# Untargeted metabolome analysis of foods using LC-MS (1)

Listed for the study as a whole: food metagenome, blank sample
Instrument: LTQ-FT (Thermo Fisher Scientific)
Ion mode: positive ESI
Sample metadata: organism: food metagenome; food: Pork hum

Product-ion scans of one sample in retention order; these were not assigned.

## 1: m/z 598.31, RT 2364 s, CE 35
TOP [above 70% of base peak]: m/z 574.6461
HIGH [30-70%]: m/z 542.3607
MID [10-30%]: m/z 421.4659, 516.0644, 562.8621, 563.5858, 588.7025
LOW [below 10%]: m/z 458.3821, 493.3737, 500.5204, 530.1813, 533.1625, 539.5995, 549.0363, 553.9498, 557.1573, 560.3528, 571.0327

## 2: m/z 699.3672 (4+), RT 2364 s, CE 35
TOP [above 70% of base peak]: m/z 758.2196, 879.9768, 880.7420
HIGH [30-70%]: m/z 534.9443, 584.6673, 641.3139, 1835.0852, 1936.0935, 1958.6619, 1995.8820
MID [10-30%]: m/z 566.3715, 714.6206, 749.4528, 759.1605, 831.5448, 1807.1652, 1944.1404, 1983.8031

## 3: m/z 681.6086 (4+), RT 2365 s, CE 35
TOP [above 70% of base peak]: m/z 844.7678
HIGH [30-70%]: m/z 722.5134, 723.1415, 845.6703
MID [10-30%]: m/z 490.9134, 499.4668, 510.5482, 549.0922, 566.3983, 567.5039, 605.6087, 796.3622, 1949.3334, 1987.5096
LOW [below 10%]: m/z 632.3659, 673.8153, 901.7403, 1019.5847

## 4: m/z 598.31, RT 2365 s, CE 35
TOP [above 70% of base peak]: m/z 574.6804
HIGH [30-70%]: m/z 542.2523, 563.1225
MID [10-30%]: m/z 499.5861, 516.1043, 548.6312, 549.5272, 553.8189, 557.2442, 588.7125
LOW [below 10%]: m/z 458.0198, 507.0158, 539.5127, 554.6456, 563.7582, 568.6231, 584.4623, 586.2095

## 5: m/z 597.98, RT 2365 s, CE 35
TOP [above 70% of base peak]: m/z 574.5566
HIGH [30-70%]: m/z 421.3887, 542.3097
MID [10-30%]: m/z 499.5954, 515.7060, 536.2369, 549.0372, 553.8242, 563.2886, 588.7057
LOW [below 10%]: m/z 422.1633, 463.0323, 506.5887, 555.7152, 556.4582, 564.1042, 568.1530, 584.4017

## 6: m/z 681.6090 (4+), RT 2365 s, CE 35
TOP [above 70% of base peak]: m/z 844.8033
HIGH [30-70%]: m/z 722.7537
MID [10-30%]: m/z 499.5203, 563.6395, 566.3763, 605.4252, 723.7476, 796.2711, 845.6808, 902.0222, 1948.1654, 1955.4557, 1976.9440, 1996.6786, 1999.1882
LOW [below 10%]: m/z 490.9164, 510.5157, 567.5795

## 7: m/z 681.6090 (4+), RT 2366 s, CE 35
TOP [above 70% of base peak]: m/z 722.7206, 844.7960, 1998.4581
HIGH [30-70%]: m/z 1970.8490
MID [10-30%]: m/z 499.5562, 519.0755, 549.1272, 566.3707, 605.3355, 672.9827, 723.6136, 796.1151, 845.6107, 901.8249, 1936.1462, 1946.8622
LOW [below 10%]: m/z 632.6556, 1019.5947

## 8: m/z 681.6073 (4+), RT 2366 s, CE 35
TOP [above 70% of base peak]: m/z 722.7489, 844.5648, 845.2637, 1999.4592
HIGH [30-70%]: m/z 499.4918, 566.3134
MID [10-30%]: m/z 510.4758, 519.0905, 548.9644, 563.7187, 567.4632, 605.3678, 606.0688, 673.1296, 723.6566, 796.2143, 901.8486, 958.8663

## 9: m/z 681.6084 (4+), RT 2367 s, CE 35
TOP [above 70% of base peak]: m/z 722.6827, 845.2118
HIGH [30-70%]: m/z 499.5822, 844.5622, 1950.5570, 1970.0785, 1984.0793
MID [10-30%]: m/z 549.1568, 566.4022, 567.3676, 605.6961, 673.2049, 723.6531, 796.2498, 797.3038, 1019.7023, 1953.0521, 1954.3119

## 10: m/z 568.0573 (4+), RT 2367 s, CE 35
TOP [above 70% of base peak]: m/z 600.9391
HIGH [30-70%]: m/z 595.0669, 708.3152, 1959.5177
MID [10-30%]: m/z 470.2565
LOW [below 10%]: m/z 531.4175, 534.9011, 633.3550, 1848.0461, 1980.4769, 1998.5392

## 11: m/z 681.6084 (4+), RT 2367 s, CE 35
TOP [above 70% of base peak]: m/z 844.7875
HIGH [30-70%]: m/z 722.6673
MID [10-30%]: m/z 499.3527, 548.8997, 566.3205, 605.3458, 796.2729, 800.5822, 845.6463, 958.9172
LOW [below 10%]: m/z 500.0239, 519.0870, 624.3054, 632.6420, 640.7136, 1036.5916, 1926.0066, 1955.2029

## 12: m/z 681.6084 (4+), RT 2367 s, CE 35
TOP [above 70% of base peak]: m/z 845.1958
HIGH [30-70%]: m/z 499.6462, 722.6774, 844.5486, 1984.6371
MID [10-30%]: m/z 510.3522, 548.9233, 563.4383, 566.2863, 567.4675, 605.7756, 641.1213, 723.6890, 796.1405, 846.3093, 902.5579, 1019.6547
LOW [below 10%]: m/z 667.2928

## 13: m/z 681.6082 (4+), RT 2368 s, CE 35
TOP [above 70% of base peak]: m/z 844.8009
HIGH [30-70%]: m/z 722.4878, 1921.8827
MID [10-30%]: m/z 499.5107, 548.9634, 566.3950, 605.5934, 673.1996, 723.2370, 796.3131, 845.7381, 1974.5092
LOW [below 10%]: m/z 453.4645, 558.9273, 567.4127, 1019.7012, 1036.6110, 1972.9249

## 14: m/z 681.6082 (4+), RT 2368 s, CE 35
TOP [above 70% of base peak]: m/z 722.7057, 845.1871
HIGH [30-70%]: m/z 499.4589, 796.3329, 844.5288, 1997.8679
MID [10-30%]: m/z 502.0654, 518.9861, 549.1060, 566.3582, 605.3906, 723.5453, 901.8983, 1929.0627, 1953.3411, 1960.4597, 1986.2839, 1995.8439

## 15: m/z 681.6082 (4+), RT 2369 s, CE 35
TOP [above 70% of base peak]: m/z 844.8741
HIGH [30-70%]: m/z 722.7354
MID [10-30%]: m/z 499.4545, 549.1768, 566.4213, 605.6122, 673.3608, 723.8820, 796.7643, 845.8196, 1938.5365, 1957.8910, 1967.4856, 1978.0070, 1985.4005
LOW [below 10%]: m/z 518.8866, 796.1297, 1999.9973

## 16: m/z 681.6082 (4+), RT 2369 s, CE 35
TOP [above 70% of base peak]: m/z 844.8186
HIGH [30-70%]: m/z 722.4355, 723.2266, 845.7916
MID [10-30%]: m/z 499.6003, 510.4908, 549.0867, 563.5045, 566.3463, 605.6655, 673.2969, 796.1555, 901.8169, 1897.1140, 1931.2477, 1950.3134, 1977.5223, 1990.0886

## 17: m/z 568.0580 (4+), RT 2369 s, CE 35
TOP [above 70% of base peak]: m/z 600.9553
HIGH [30-70%]: m/z 708.3680
MID [10-30%]: m/z 470.2723, 594.9493
LOW [below 10%]: m/z 471.2444, 531.3688, 535.0674, 556.2979, 633.4540, 665.7553, 1954.1666, 1961.5905, 1972.2019, 1972.8333, 1991.4908, 1993.5714, 1998.4792, 1999.8160

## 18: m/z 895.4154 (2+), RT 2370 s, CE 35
TOP [above 70% of base peak]: m/z 779.0587, 795.3661, 822.5798, 1226.4800
HIGH [30-70%]: m/z 708.2780, 778.3585, 784.4206, 823.2980, 851.0938, 875.3412, 882.3705, 984.7322, 1643.6594
MID [10-30%]: m/z 466.3420, 806.2001, 984.0747, 1076.2273, 1233.5161

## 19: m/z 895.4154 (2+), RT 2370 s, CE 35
TOP [above 70% of base peak]: m/z 1226.5587
HIGH [30-70%]: m/z 564.2016, 795.3538, 806.2744, 822.6553, 984.5461, 1113.6082
MID [10-30%]: m/z 466.3898, 708.4256, 733.3995, 777.2331, 784.7641, 813.4775, 823.4370, 851.0993, 875.2318, 880.4909, 1643.6368

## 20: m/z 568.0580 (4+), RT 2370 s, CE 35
TOP [above 70% of base peak]: m/z 600.9560
HIGH [30-70%]: m/z 708.4016
MID [10-30%]: m/z 470.3045, 594.9055, 1963.4745, 1977.1331, 1985.4127, 1991.9744
LOW [below 10%]: m/z 471.3572, 535.0712, 589.1459, 656.7006, 665.7336, 1930.8391, 1951.2395, 1968.5748, 1975.5297, 1997.0081

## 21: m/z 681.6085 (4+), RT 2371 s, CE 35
TOP [above 70% of base peak]: m/z 1976.0012
HIGH [30-70%]: m/z 844.8193
MID [10-30%]: m/z 499.3770, 722.7037, 845.7911, 1895.0653
LOW [below 10%]: m/z 510.4645, 518.8710, 549.0280, 563.5460, 566.3640, 605.5582, 632.5583, 723.6118, 796.3217, 1019.5818, 1979.4493, 1997.3254

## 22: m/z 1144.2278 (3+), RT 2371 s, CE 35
TOP [above 70% of base peak]: m/z 1972.0839
HIGH [30-70%]: m/z 1100.8268, 1257.0513, 1385.9857, 1485.9283, 1952.6134, 1991.6993
MID [10-30%]: m/z 708.6957, 915.8516, 1036.3391, 1103.4288, 1200.3420, 1257.9674, 1270.9192, 1314.4569, 1933.6759, 1934.7166, 1979.2571

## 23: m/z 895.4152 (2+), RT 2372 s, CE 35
TOP [above 70% of base peak]: m/z 1226.4578
HIGH [30-70%]: m/z 778.7457, 795.4050, 822.9042, 984.5534
MID [10-30%]: m/z 564.3035, 777.1375, 806.4256, 821.1163, 851.4506, 875.3107, 880.9274, 882.7928, 922.1879, 979.1559, 987.5301, 1057.8951, 1643.8029

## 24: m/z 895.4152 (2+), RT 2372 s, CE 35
TOP [above 70% of base peak]: m/z 1226.6046
HIGH [30-70%]: m/z 564.1666, 795.4019, 806.4152, 875.0856, 984.4768
MID [10-30%]: m/z 466.3021, 579.3357, 677.2577, 708.4753, 813.4404, 822.4651, 851.1879, 877.1440, 1113.5293, 1643.6349
LOW [below 10%]: m/z 751.3939, 777.4070

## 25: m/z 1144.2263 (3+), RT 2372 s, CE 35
TOP [above 70% of base peak]: m/z 1995.8744
HIGH [30-70%]: m/z 765.9447, 1100.0181, 1100.8478, 1103.6703, 1200.4137, 1257.5640, 1385.5476, 1386.4475, 1436.2290, 1486.4542, 1939.4830, 1985.6654, 1989.6360, 1998.2211
MID [10-30%]: m/z 1485.6044, 1962.3947, 1991.0809

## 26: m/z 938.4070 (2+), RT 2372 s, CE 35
TOP [above 70% of base peak]: m/z 702.3918, 872.3825, 1045.4866, 1174.4592
HIGH [30-70%]: m/z 831.3467, 916.2245, 920.5533
MID [10-30%]: m/z 684.5008, 837.6302, 873.2036, 898.4766, 960.3864, 1107.4006, 1175.5756, 1208.5138, 1434.5104, 1528.5515, 1656.8395

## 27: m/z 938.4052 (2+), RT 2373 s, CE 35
TOP [above 70% of base peak]: m/z 872.4019, 1174.4507
HIGH [30-70%]: m/z 702.4203, 831.3619, 837.3591, 920.5117, 1045.5243, 1873.8484
MID [10-30%]: m/z 846.4028, 855.9860, 863.3773, 873.6453, 890.7137, 916.6345, 960.4944, 995.3081, 1107.4392, 1434.6224

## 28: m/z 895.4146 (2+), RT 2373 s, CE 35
TOP [above 70% of base peak]: m/z 1226.6079
HIGH [30-70%]: m/z 564.3289, 795.4751, 796.5456, 877.4529, 984.5609, 1113.5527
MID [10-30%]: m/z 708.4120, 806.5262, 822.3692, 834.2608, 837.4498, 876.2955, 880.5294, 943.1837, 947.8912, 1155.6904, 1643.7200

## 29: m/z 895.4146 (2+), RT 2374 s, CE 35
TOP [above 70% of base peak]: m/z 1226.5466
HIGH [30-70%]: m/z 564.1721, 795.4888, 984.5346
MID [10-30%]: m/z 466.3096, 579.3388, 708.2767, 777.1699, 806.2446, 813.3027, 875.2765, 877.7064, 880.5798, 1113.3789, 1329.6788, 1643.7030
LOW [below 10%]: m/z 677.3887, 733.3706

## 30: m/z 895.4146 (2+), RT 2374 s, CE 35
TOP [above 70% of base peak]: m/z 795.4214, 1226.5775, 1227.6162
HIGH [30-70%]: m/z 564.3538, 796.5108, 806.1872, 875.3414, 984.5332
MID [10-30%]: m/z 466.2742, 708.4004, 807.2354, 823.1998, 876.3141, 878.1735, 879.5087, 985.5706, 1113.4333, 1644.6661

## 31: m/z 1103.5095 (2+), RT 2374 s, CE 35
TOP [above 70% of base peak]: m/z 1010.7084
HIGH [30-70%]: m/z 1373.6523
MID [10-30%]: m/z 815.3806, 833.4269, 952.4987, 1001.9215, 1035.1984, 1044.0176, 1044.6738, 1085.7865, 1162.6042, 1254.5869, 1374.7238, 1486.7167, 1945.5841, 1964.8385
LOW [below 10%]: m/z 1487.6420, 1894.1847

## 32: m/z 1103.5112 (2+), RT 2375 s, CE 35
TOP [above 70% of base peak]: m/z 1010.5918, 1373.7352
HIGH [30-70%]: m/z 833.3859, 952.4502, 1044.1311, 1254.5626
MID [10-30%]: m/z 815.4110, 1001.5762, 1034.9702, 1085.4009, 1162.7098, 1486.6915, 1688.7982, 1808.7083, 1911.7675, 1937.3353, 1956.6471, 1971.4647

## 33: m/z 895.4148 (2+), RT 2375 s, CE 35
TOP [above 70% of base peak]: m/z 795.4477, 984.4850, 1226.5400, 1227.6083
HIGH [30-70%]: m/z 466.3344, 564.0857, 806.2432, 875.1731, 985.6107
MID [10-30%]: m/z 708.3583, 751.5765, 777.3637, 796.4376, 813.6398, 822.9864, 877.4755, 1113.4962, 1644.5834

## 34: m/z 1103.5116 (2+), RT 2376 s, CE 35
TOP [above 70% of base peak]: m/z 1010.5469, 1373.7291, 1968.2225
HIGH [30-70%]: m/z 833.3602, 1044.1157
MID [10-30%]: m/z 815.3292, 952.4056, 1001.4899, 1035.0219, 1085.7407, 1162.6147, 1236.5973, 1254.7142, 1486.7194, 1688.9008
LOW [below 10%]: m/z 1026.2061, 1641.6648, 1857.7924

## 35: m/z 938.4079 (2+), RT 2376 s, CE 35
TOP [above 70% of base peak]: m/z 917.3636, 1775.9340
HIGH [30-70%]: m/z 821.6457, 871.1898, 906.3649, 920.1172, 924.6443, 953.4687, 973.2449, 989.3013, 1015.8882, 1269.0663, 1842.0326
MID [10-30%]: m/z 889.1982, 1090.5748, 1144.5488, 1218.9884, 1794.6780

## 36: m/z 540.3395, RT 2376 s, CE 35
TOP [above 70% of base peak]: m/z 427.3502
HIGH [30-70%]: m/z 421.3320, 522.3235
MID [10-30%]: m/z 210.9776, 330.2089
LOW [below 10%]: m/z 182.9272, 308.2425, 312.2877, 393.3521, 409.3123, 477.8065, 478.5038, 482.3075, 504.3113, 524.3842

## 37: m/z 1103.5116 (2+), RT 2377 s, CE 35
TOP [above 70% of base peak]: m/z 1010.7688
HIGH [30-70%]: m/z 1373.6686, 1911.9379
MID [10-30%]: m/z 815.4321, 833.3121, 952.4695, 1035.3516, 1044.4263, 1085.8601, 1162.7344, 1254.5856, 1374.7744, 1486.8903, 1930.9144
LOW [below 10%]: m/z 1001.7273, 1046.6260, 1688.8801, 1950.2699

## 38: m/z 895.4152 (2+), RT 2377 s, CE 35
TOP [above 70% of base peak]: m/z 795.4471, 1226.6051, 1227.5941
HIGH [30-70%]: m/z 564.1414, 796.4122, 806.2765, 822.8871, 875.3297, 984.5858, 985.5994
MID [10-30%]: m/z 466.2733, 708.3189, 733.3658, 807.4360, 876.3421, 1113.5433, 1114.5303, 1644.6317

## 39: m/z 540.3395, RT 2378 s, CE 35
TOP [above 70% of base peak]: m/z 427.3349
HIGH [30-70%]: m/z 421.3163, 522.4220
MID [10-30%]: m/z 211.0117, 312.2020, 330.3146
LOW [below 10%]: m/z 308.1750, 393.3636, 409.2714, 478.3433, 491.8554, 499.7551, 504.5618

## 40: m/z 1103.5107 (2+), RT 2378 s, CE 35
TOP [above 70% of base peak]: m/z 1010.7888, 1982.5741
HIGH [30-70%]: m/z 1373.7098
MID [10-30%]: m/z 833.2667, 952.5453, 1035.7029, 1043.9742, 1162.6029, 1254.3027, 1374.6145, 1486.6273, 1944.9991, 1949.7394, 1967.1698, 1976.5717, 1984.6058, 1992.4060, 1993.4612

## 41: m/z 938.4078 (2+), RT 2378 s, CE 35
TOP [above 70% of base peak]: m/z 916.3500, 920.4843, 923.4702, 928.9565, 1110.9031, 1770.7444
HIGH [30-70%]: m/z 837.5661, 846.4551, 851.7823, 869.8472, 887.6547, 914.9234, 919.4639, 1024.8485, 1057.3909, 1076.5602, 1100.2502, 1162.8286

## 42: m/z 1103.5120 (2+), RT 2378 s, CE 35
TOP [above 70% of base peak]: m/z 1010.5645, 1373.6603
HIGH [30-70%]: m/z 833.2689, 1085.6335, 1976.5924
MID [10-30%]: m/z 815.4510, 952.5679, 1044.1591, 1162.6174, 1254.6975, 1486.8624, 1857.9387, 1871.3761, 1899.4065, 1923.5549, 1955.8282, 1995.2338
LOW [below 10%]: m/z 647.3679

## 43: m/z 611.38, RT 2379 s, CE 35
TOP [above 70% of base peak]: m/z 496.2944
MID [10-30%]: m/z 397.2318, 478.3022
LOW [below 10%]: m/z 298.3130, 468.3434

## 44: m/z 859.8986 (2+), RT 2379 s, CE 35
TOP [above 70% of base peak]: m/z 841.6475
MID [10-30%]: m/z 788.6998, 813.6230, 815.3582, 823.4854, 831.4405, 840.8858, 842.6751, 914.4601, 926.1146, 940.6118
LOW [below 10%]: m/z 675.3032, 745.5287, 787.8912, 847.9765, 928.6182, 1006.6873, 1050.5305

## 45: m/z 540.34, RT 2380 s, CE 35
TOP [above 70% of base peak]: m/z 427.2856
HIGH [30-70%]: m/z 330.2573, 421.3671, 522.3348
MID [10-30%]: m/z 211.0916, 312.2783
LOW [below 10%]: m/z 183.0820, 308.2047, 393.3116, 478.4396, 504.3114

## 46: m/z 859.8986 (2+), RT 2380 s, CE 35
TOP [above 70% of base peak]: m/z 777.9771, 897.5638, 984.4236, 1226.5890
HIGH [30-70%]: m/z 735.2177, 786.9630, 822.3122, 841.3873, 1572.6605
MID [10-30%]: m/z 493.2729, 769.0956, 804.5471, 845.3697, 960.9056, 981.4179, 985.6250, 1113.6897, 1258.6207

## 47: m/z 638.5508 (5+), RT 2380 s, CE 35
TOP [above 70% of base peak]: m/z 592.7536, 666.8711
HIGH [30-70%]: m/z 661.9801, 740.6811, 1940.2030
MID [10-30%]: m/z 508.2370, 589.3339, 607.2613, 642.1934, 691.6706, 801.3926, 813.1703, 823.6731, 1918.6532, 1983.7050
LOW [below 10%]: m/z 557.4283, 605.3430, 1904.2504

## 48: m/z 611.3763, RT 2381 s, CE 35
TOP [above 70% of base peak]: m/z 496.2926
MID [10-30%]: m/z 397.2149, 478.3419
LOW [below 10%]: m/z 298.2550, 468.3535

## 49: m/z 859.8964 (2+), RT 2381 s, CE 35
TOP [above 70% of base peak]: m/z 841.7060
HIGH [30-70%]: m/z 956.4349, 1042.1134
MID [10-30%]: m/z 738.9406, 742.9777, 753.1406, 773.5593, 823.2483, 840.8755, 842.6340, 845.9586, 846.9850, 928.0588, 948.9819, 991.7476, 1005.6865, 1127.1605, 1128.9351

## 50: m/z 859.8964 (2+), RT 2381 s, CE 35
TOP [above 70% of base peak]: m/z 822.1676, 897.4778, 1226.6241, 1572.6604
HIGH [30-70%]: m/z 493.1398, 735.3404, 778.1065, 984.5598, 1113.4290
MID [10-30%]: m/z 606.3264, 786.9193, 802.1177, 813.4188, 841.3410, 842.6847, 960.6125, 985.6429, 1258.5433

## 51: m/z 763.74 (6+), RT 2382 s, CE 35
TOP [above 70% of base peak]: m/z 733.1908
HIGH [30-70%]: m/z 879.6057
MID [10-30%]: m/z 730.3350, 1966.7509, 1968.1945
LOW [below 10%]: m/z 722.8160, 738.2883, 788.7794, 808.3933, 834.3926, 860.4403, 1952.2971

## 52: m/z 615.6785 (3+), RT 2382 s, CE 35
TOP [above 70% of base peak]: m/z 857.7492
HIGH [30-70%]: m/z 572.2466, 800.9454
MID [10-30%]: m/z 534.5302, 562.9178, 566.2015, 594.7891, 801.5889, 849.1180
LOW [below 10%]: m/z 533.4195, 556.9492, 567.0821, 604.0889, 679.8401, 744.1683, 792.7501, 807.9995, 817.0984

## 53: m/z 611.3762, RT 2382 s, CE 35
TOP [above 70% of base peak]: m/z 496.2759
MID [10-30%]: m/z 397.2805, 478.3788
LOW [below 10%]: m/z 468.3554

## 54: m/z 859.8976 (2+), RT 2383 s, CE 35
TOP [above 70% of base peak]: m/z 841.7637
HIGH [30-70%]: m/z 810.1486, 837.2858, 841.0535, 848.4424, 887.1076, 960.2523, 991.9238, 1127.0394
MID [10-30%]: m/z 777.9917, 832.2939, 850.3250, 914.7859, 927.1340, 988.7963, 1034.8906, 1036.5724, 1167.4016

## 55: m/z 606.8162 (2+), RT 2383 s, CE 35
TOP [above 70% of base peak]: m/z 598.0757
HIGH [30-70%]: m/z 524.5361, 550.4924
MID [10-30%]: m/z 515.4483, 541.6138, 568.3899
LOW [below 10%]: m/z 474.0895, 502.3044, 510.5096, 532.2849, 589.1054, 645.3853, 681.3120, 744.4445, 809.3165, 873.5120, 946.5793, 1002.5490

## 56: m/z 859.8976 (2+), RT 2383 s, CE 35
TOP [above 70% of base peak]: m/z 822.2971, 897.6600, 1226.5675, 1572.6642
HIGH [30-70%]: m/z 735.3654, 777.6796, 1113.4042
MID [10-30%]: m/z 493.3235, 606.2150, 778.4001, 787.0276, 804.3932, 841.5909, 926.5388, 984.4625, 1258.6213, 1372.7097, 1554.6873

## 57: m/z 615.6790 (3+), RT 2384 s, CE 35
TOP [above 70% of base peak]: m/z 857.8150
HIGH [30-70%]: m/z 572.3747
MID [10-30%]: m/z 534.5754, 566.2108, 594.8676, 800.9039, 801.6074, 858.6542
LOW [below 10%]: m/z 516.4880, 557.3949, 562.8765, 566.9117, 595.6187, 604.2440, 743.8370, 808.3226, 817.2366, 849.2158

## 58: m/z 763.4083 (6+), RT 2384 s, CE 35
TOP [above 70% of base peak]: m/z 733.2212
HIGH [30-70%]: m/z 879.6496
MID [10-30%]: m/z 1965.0009
LOW [below 10%]: m/z 722.8873, 730.2635, 734.6151, 738.3323, 740.1574, 831.1094, 834.4355, 876.2614, 925.3024, 957.7366, 1922.0177

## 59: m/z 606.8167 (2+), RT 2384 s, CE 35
TOP [above 70% of base peak]: m/z 598.0302
HIGH [30-70%]: m/z 524.5084
MID [10-30%]: m/z 550.3350, 645.3867
LOW [below 10%]: m/z 404.2881, 473.9446, 502.4555, 510.4651, 515.5099, 532.3397, 541.5839, 551.0326, 568.2808, 589.0872, 681.4003, 809.4218, 946.6128, 1002.5520

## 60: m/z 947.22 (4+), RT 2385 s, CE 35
TOP [above 70% of base peak]: m/z 1148.3042
HIGH [30-70%]: m/z 1213.5608
MID [10-30%]: m/z 1968.0465, 1987.6769, 1988.3685, 1990.8539
LOW [below 10%]: m/z 886.1197, 910.3893, 923.9816, 1088.9028, 1091.3116, 1147.6189, 1174.1827, 1227.1021, 1272.4080, 1891.8002, 1950.7313, 1980.3459
